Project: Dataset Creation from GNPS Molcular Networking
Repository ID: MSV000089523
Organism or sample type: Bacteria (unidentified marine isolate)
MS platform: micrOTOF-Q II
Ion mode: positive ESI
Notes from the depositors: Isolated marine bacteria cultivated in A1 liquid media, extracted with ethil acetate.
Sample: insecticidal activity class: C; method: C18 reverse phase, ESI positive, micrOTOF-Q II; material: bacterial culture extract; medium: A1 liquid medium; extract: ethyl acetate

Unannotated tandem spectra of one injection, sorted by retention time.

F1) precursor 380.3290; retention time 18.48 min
>10%: [98.0937 380.3312]
<10%: [99.0996 107.0850 287.0602 331.0543 364.3011 365.3058 378.3078]

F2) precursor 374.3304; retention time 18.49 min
>10%: [255.2332 343.1214 344.0804 355.2642 372.1387]
<10%: [96.0395 105.0701 107.0789 108.1068 109.0996 118.0625 119.0902 120.0453 121.8934 131.0836 157.0952 271.9831 288.0912 298.1295 303.1946 329.2010 330.1408 341.1257 356.2709 357.3086 358.2540 362.2707 372.2569]

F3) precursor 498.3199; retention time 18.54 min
>10%: [110.0609 111.0625 498.3235]
<10%: [353.1357 463.3538]

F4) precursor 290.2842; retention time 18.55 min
>10%: [91.0485 290.2800]
<10%: [90.9693 92.0621 105.0135 125.0509 143.0734 257.1321 267.0471 272.0633 273.1823 274.0461 274.8687 278.0899 284.1278 285.0829 288.2816]

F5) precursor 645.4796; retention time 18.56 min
>10%: [645.4823]
<10%: [91.0571 118.0781 145.1001 155.0857 257.0889 261.0878 268.0992 270.0276 270.1863 279.2130 316.1907 316.3325 317.1921 318.1532 354.2372 365.2551 371.2495 372.1792 378.1342 380.3186 407.2477 532.2072 548.0761 595.3473 610.3622 625.4636 643.3436]

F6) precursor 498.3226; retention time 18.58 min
>10%: [110.0593 498.3203]
<10%: [111.0622]

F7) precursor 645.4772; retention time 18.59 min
>10%: [645.4764]
<10%: [109.0645 111.1086 117.0421 118.0819 121.0491 130.0618 154.0893 298.1696 301.1261 316.3134 328.2386 336.2388 345.1423 353.2401 356.3326 365.1546 371.2534 372.2591 424.1108 523.6460 554.4296 555.4193 627.3024 628.3841 642.3518 643.1801 643.3349]

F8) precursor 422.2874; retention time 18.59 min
>10%: [353.2437 369.2413 371.2587 386.2971 389.2642 422.2868]
<10%: [91.0509 94.0585 99.0243 105.0683 109.0692 133.0992 277.2129 278.1990 306.1933 324.3566 327.1929 335.2378 337.2463 367.2403 372.2515 385.2459 387.2428 391.1583 402.3073 403.2449 404.2897 420.2798]

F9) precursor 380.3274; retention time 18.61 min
>10%: [98.0938 380.3315]
<10%: [99.0911 105.0652 109.1040 126.1264 157.1007 378.3103]

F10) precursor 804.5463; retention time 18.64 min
>10%: [413.2664 414.2693 415.2734 804.5471]
<10%: [416.2640 454.2927 455.3004 456.3029]

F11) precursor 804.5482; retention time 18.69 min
>10%: [413.2664 414.2680 415.2706 804.5488]
<10%: [454.2913 455.2983]

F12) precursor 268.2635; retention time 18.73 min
>10%: [95.0803 105.0705 141.0572 180.0739 268.2617]
<10%: [77.0051 93.0622 103.0628 107.0857 122.0867 135.0790 266.1510]

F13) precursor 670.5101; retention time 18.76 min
>10%: [154.0849 670.5115]
<10%: [100.0900 105.0621 108.0966 121.0608 129.0548 130.0589 267.1008 272.2939 284.1338 293.1071 335.2088 349.1390 351.1508 371.3245 400.1212 443.2747 459.2750 462.2484 500.4038 501.4197 608.3685 642.3369 651.3880 668.2231 668.3611 668.5143]

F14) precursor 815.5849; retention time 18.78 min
>10%: [154.0944 258.1276 395.1615 424.2869 425.2923 426.3017 427.2607 429.2559 815.5781]
<10%: [153.1072 266.1396 326.2541 355.2505 383.3352 397.1533 408.4404 410.2384 413.1641 413.2968 413.3879 419.2750 422.2116 430.2648 487.2872 536.1375 554.4205 555.3975 645.4934]

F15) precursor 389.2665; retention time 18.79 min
>10%: [105.0686 107.0831 119.0834 309.2568 337.2514 353.2497 355.2600 373.2795 387.2581]
<10%: [109.1076 115.0520 117.0756 131.0840 145.1010 147.1212 319.2423 325.2751 327.2589 335.2411 356.2773 369.2335 370.2537 371.2661]

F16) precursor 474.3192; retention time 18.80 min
>10%: [105.0712 301.2160 353.2542 402.2741 420.2933 421.2960 438.3046 439.3010 472.3564]
<10%: [93.0719 109.0907 117.0627 275.2112 280.0476 302.2178 311.0793 319.1397 336.2016 355.2711 373.2814 374.0935 381.1698 422.2756 440.0255 446.1272 455.3203 459.3164 471.3853]

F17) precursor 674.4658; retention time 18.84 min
>10%: [95.0771 109.1038 121.0980 265.2420 267.1839 284.1680 287.1400 309.1832 309.2799 316.1087 317.1875 353.2188 362.2789 371.3018 381.2699 407.1998 411.2316 429.2574 441.2563 459.2675 525.8257 637.4032 638.4104 656.4935 657.4584 669.8391 671.5092 672.2640]

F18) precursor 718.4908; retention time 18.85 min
>10%: [109.0968 131.0659 133.1038 265.2436 266.2521 276.1551 309.2675 318.2475 324.1143 327.2070 338.0969 340.2830 352.1191 359.2205 362.0715 380.2778 397.3029 429.2522 452.3123 453.2909 503.3224 504.3171 512.2079 683.4688 684.5036 701.5129 715.3245 716.4048]

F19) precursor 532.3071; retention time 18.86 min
>10%: [126.0341 514.2958 532.3096]
<10%: [95.0472 96.0483 99.0290 100.0739 105.0655 107.0771 113.0726 127.0757 265.1080 270.9764 289.1791 363.2207 372.0930 383.3329 418.1892 439.3030 478.3001 496.2893 498.2827 499.3192 500.2913 514.4456 515.3037 529.3374 530.3019]

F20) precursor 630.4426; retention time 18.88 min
>10%: [133.1093 265.1732 265.2538 287.2159 289.1774 309.1930 309.2744 310.2812 353.2206 353.2932 359.2410 361.2151 363.2426 364.1510 366.2667 380.2677 397.2498 398.3368 415.2516 416.2627 459.3597 595.4358 596.4316 608.3916 611.3395 612.9198 627.4089 628.3438]

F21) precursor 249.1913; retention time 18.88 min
>10%: [91.0596 96.0377 96.0859 103.0497 104.0536 105.0703 109.0945 111.0850 113.0254 116.0813 117.0600 122.1025 123.1247 130.0427 147.1169]
<10%: [90.9868 107.0823 161.0487]

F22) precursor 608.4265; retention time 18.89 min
>10%: [95.0804 107.0960 131.0741 135.1221 265.2479 266.2644 309.2797 310.2743 314.1439 321.1146 329.1213 340.1288 351.1281 352.2343 362.0507 365.1152 365.2428 366.1480 371.3224 373.2878 383.7795 402.1190 415.3608 442.2917 503.3079 572.3151 591.3358 606.2875]

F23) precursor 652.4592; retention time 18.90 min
>10%: [95.0149 107.0805 133.0920 265.2517 289.1745 307.1850 309.2742 317.7482 327.2313 337.1347 347.2451 353.2878 371.1958 387.2705 397.2383 399.2519 431.2747 595.3457 596.3506 613.3656 614.3625 615.3723 632.3629 633.3821 635.2730 637.2191 650.2405 650.4166]

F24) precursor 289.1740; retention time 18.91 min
>10%: [95.0729 99.0187 103.0454 104.0689 106.0431 108.0502 114.0901 119.0379 123.1107 134.0573 135.0776 160.1044 230.1373 255.0843 271.0856 271.1946 272.0671 273.1158 276.0299 286.7397 287.0685 287.1558]

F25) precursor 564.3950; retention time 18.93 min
>10%: [105.0733 110.0765 119.0846 125.1038 130.0712 197.0972 265.2531 277.1853 281.1613 283.1684 309.2653 319.1213 340.1461 348.1031 355.2250 397.3136 415.3249 419.2154 432.2578 456.2448 503.2989 509.2996 510.3203 545.3406 546.4020 547.3217 561.3132 562.3313]

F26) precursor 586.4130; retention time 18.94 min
>10%: [105.0715 107.0832 119.0802 196.0513 265.0526 265.2526 267.1777 273.2416 281.2164 289.1734 309.2877 311.1938 320.2420 321.2103 323.2696 353.3018 358.2500 361.2139 371.2242 398.1019 398.2407 401.1703 405.3417 441.1491 497.4444 503.2954 551.3899 584.3741]

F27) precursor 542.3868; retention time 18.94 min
>10%: [107.0935 131.0605 259.1244 265.2444 281.1017 282.1028 297.1415 305.1169 310.2749 327.2052 328.1900 335.1350 367.1522 371.2499 384.2353 426.1647 454.1811 469.1729 488.2896 505.3225 507.3727 509.3115 523.3438 525.4056 527.3574 539.2144 540.2266 540.2966]

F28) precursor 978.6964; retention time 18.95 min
>10%: [95.0519 265.2602 301.1342 314.1219 329.1948 334.0852 340.1176 382.0678 389.2519 427.1953 504.2881 506.2121 517.2458 542.1832 547.2951 551.2511 552.2438 555.1143 558.2849 562.0700 574.3242 587.2050 588.2185 604.2608 605.2210 664.2318 944.6451 978.6872]

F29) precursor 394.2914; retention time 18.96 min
>10%: [105.0726 107.0811 313.2459 323.2339 341.2492 342.2459 359.2570 360.2612]
<10%: [109.0876 119.0897 120.0894 121.0957 123.1093 130.0437 185.1251 260.1009 277.2274 282.2269 295.2314 305.2361 314.2488 317.2332 324.2368 343.2605 358.2876 362.1325 376.2614 378.2232]

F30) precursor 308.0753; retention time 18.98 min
>10%: [264.0527 293.0507 294.0506 308.0735]
<10%: [265.0568 276.0443 292.0457]

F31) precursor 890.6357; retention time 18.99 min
>10%: [122.1029 126.0325 160.1181 283.1033 316.1193 366.1192 367.1594 370.2116 383.2281 408.1313 419.2455 424.1932 443.2560 444.2992 463.1752 466.2792 473.2988 479.3013 480.1035 502.2439 519.4825 539.3185 562.2952 587.1949 726.1977 793.2964 857.2455 857.5919]

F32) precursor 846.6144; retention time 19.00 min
>10%: [95.0804 120.0463 257.0706 293.1380 341.1682 383.2197 388.2376 389.1952 397.3145 399.2289 403.3978 425.2156 438.3168 439.3429 442.2760 443.2404 444.2699 448.1711 453.2708 456.4014 458.2819 460.2347 462.3231 473.4105 487.0999 493.2652 548.3443 831.5460]

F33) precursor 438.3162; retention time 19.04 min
>10%: [365.2830 436.3018 438.3187]
<10%: [95.0854 105.0750 107.0870 116.0488 119.0854 128.0596 149.0980 265.1944 320.0988 321.1141 325.2370 336.1347 341.2188 343.2341 365.1799 366.2866 367.2899 383.2884 385.2539 387.2397 401.2971 403.2447 405.2589 421.1549 422.1187]

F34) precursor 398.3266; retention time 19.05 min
>10%: [91.0598 103.0625 105.0655 109.1066 127.0683 133.1014 147.0647 209.1185 266.1987 322.1759 323.1102 325.1658 333.1050 337.1090 340.2119 350.3074 351.2985 352.3182 354.2806 361.1760 363.2313 365.2456 380.2816 380.3849 381.2867 382.2348 383.3043 396.3359]

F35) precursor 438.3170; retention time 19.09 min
>10%: [405.2646 438.3179]
<10%: [91.0498 99.0463 105.0627 107.0816 119.0875 143.0923 283.2106 287.2001 307.2260 325.2319 331.1967 365.2844 366.2775 367.2777 369.2378 370.2485 371.2573 387.2575 401.2627 402.2965 403.2616 404.2483 406.2531 419.3996 436.1359 436.3033]

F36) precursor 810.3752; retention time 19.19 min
>10%: [135.1151 327.1335 340.0954 345.1498 346.1572 353.2797 354.2759 363.1784 371.2941 372.2930 389.2988 406.2929 407.3155 422.3156 424.3370 425.2295 431.1949 432.1853 436.3176 438.3160 499.2226 517.2180 518.2347 535.2282 621.2742 708.3151 793.3552 794.3728]

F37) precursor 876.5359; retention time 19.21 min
>10%: [105.0683 271.0940 296.1705 340.1462 340.2552 347.3360 356.1002 410.1822 411.1938 428.1851 431.2691 437.1475 439.0902 440.1803 445.2514 455.2731 456.1953 464.2648 479.3057 489.2673 489.3629 491.1689 491.2773 508.9934 575.2632 630.3729 701.4794 862.5565]

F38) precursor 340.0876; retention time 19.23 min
>10%: [340.0878]
<10%: [95.0903 108.0866 128.0617 129.0406 130.0542 142.0621 186.0124 256.0889 257.0861 292.0917 293.1524 295.1154 299.0702 303.2298 304.2245 305.1050 307.1006 311.0594 312.0699 313.0765 314.0866 321.2039 322.1752 324.0609 325.0777 338.0781 338.3846]

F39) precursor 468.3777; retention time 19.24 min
>10%: [98.0931 380.3298 468.3819]
<10%: [105.0659 381.3339 382.3293]

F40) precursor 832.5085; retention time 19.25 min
>10%: [105.0722 127.0716 291.0633 301.1118 315.1574 349.1836 355.2571 356.1031 357.1219 373.2097 378.2572 388.2964 398.3089 411.2352 426.2574 445.2529 446.2097 447.2774 471.2817 478.3258 485.2877 587.3701 816.2888 816.5135 816.7104 817.4842 818.3112 832.5053]

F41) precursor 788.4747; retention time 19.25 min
>10%: [105.0697 411.2519 771.4424 772.4570 788.4782]
<10%: [93.0652 106.0739 285.1375 307.2098 309.1761 335.0708 337.1660 353.2239 355.3293 371.1984 383.1747 397.2336 399.2610 401.2404 403.1641 407.2902 413.2612 431.2135 453.0453 523.2509 610.5007 630.2964 773.4678]

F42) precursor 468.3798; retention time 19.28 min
>10%: [380.3315 468.3821]
<10%: [98.0935 381.3323 382.3366]

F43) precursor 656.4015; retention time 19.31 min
>10%: [105.0701 106.0732 121.0695 269.1491 270.1580 295.1750 309.1918 313.1857 353.2073 357.2038 359.2123 418.1261 535.3181 622.3766 638.4208 639.3871 640.3862 641.3829 656.3958]
<10%: [103.0596 130.0372 272.1571 323.1339 340.1150 413.2560 429.2516 439.0811 620.4144]

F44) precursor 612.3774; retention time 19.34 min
>10%: [105.0647 121.0706 133.0926 143.0728 267.1418 269.1517 276.1426 300.1151 313.1758 317.1377 342.7718 351.1345 359.2156 377.0448 443.2798 459.3066 470.2877 475.1306 491.2788 514.3631 519.1743 559.3706 579.3317 595.3441 596.3359 609.2913 609.4316 610.3900]

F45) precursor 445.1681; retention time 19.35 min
>10%: [107.0814 144.0431 260.0860 272.0715 286.1092 310.1059 311.0977 328.1209 329.1235 353.2590 409.1551 427.1620 427.3028 428.1671 443.2269]
<10%: [95.0088 130.0632 273.2148 292.0942 299.2192 312.1045 319.1153 321.1642 324.1466 359.1453 371.1263 411.3633 425.2311]

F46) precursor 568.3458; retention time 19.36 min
>10%: [103.0607 105.0707 110.0578 121.0600 125.0922 133.0756 166.0814 221.1317 268.0450 269.1446 291.0302 353.2289 360.1952 393.0649 395.2770 432.1795 451.2013 452.2087 453.2703 457.1835 475.2353 548.3944 550.4244 551.3132 552.3391 553.3859 566.2665 566.4236]

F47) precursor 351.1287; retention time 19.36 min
>10%: [107.0466 133.0806 279.2104 297.2185 298.2205 299.1989 305.1652 315.2433 316.2285 333.2532 334.2612 336.1049 349.1929]
<10%: [95.0894 106.0723 109.0787 111.0593 130.0753 136.0507 143.1261 157.1109 268.2042 274.0458 279.0646 280.0402 325.1954 334.0746 335.0900]

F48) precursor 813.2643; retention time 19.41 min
>10%: [418.1244 419.1329 420.1344 437.1976]
<10%: [396.1510 399.3362 401.0416 401.2186 402.2474 407.2831 413.2607 415.2067 420.2847 421.1788 425.2234 427.2833 453.1503 458.3024]

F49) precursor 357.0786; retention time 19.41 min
>10%: [265.0799 266.0784 283.0791 297.0641 310.0775 311.0792 312.0813 329.0891 330.0933 339.0787]
<10%: [103.0502 107.0506 119.0653 255.0928 256.0903 282.0934 284.0809 285.0858 294.0924 295.0970 308.9777 326.1065 331.0901 355.2615]

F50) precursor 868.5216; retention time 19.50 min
>10%: [119.0822 295.1163 302.0721 355.2563 415.2067 416.2179 417.2055 418.2106 432.2373 433.2395 434.2420 434.3886 435.2557 437.1932 438.1932 453.1787 454.1613 454.3098 456.1775 457.1597 457.3952 464.3352]
<10%: [127.1362 130.0733 428.3372 455.1755 706.3786 854.5433]

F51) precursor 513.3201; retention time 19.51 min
>10%: [96.0443 97.0226 103.0471 105.0686 121.0626 122.0586 133.0824 269.1354 311.1008 335.2245 341.2954 353.2429 365.1487 369.2672 371.2363 397.2379 413.2607 429.1188 435.9438 441.3166 444.2965 477.2025 480.3252 495.2068 495.2872 497.3482 510.3770 511.1958]
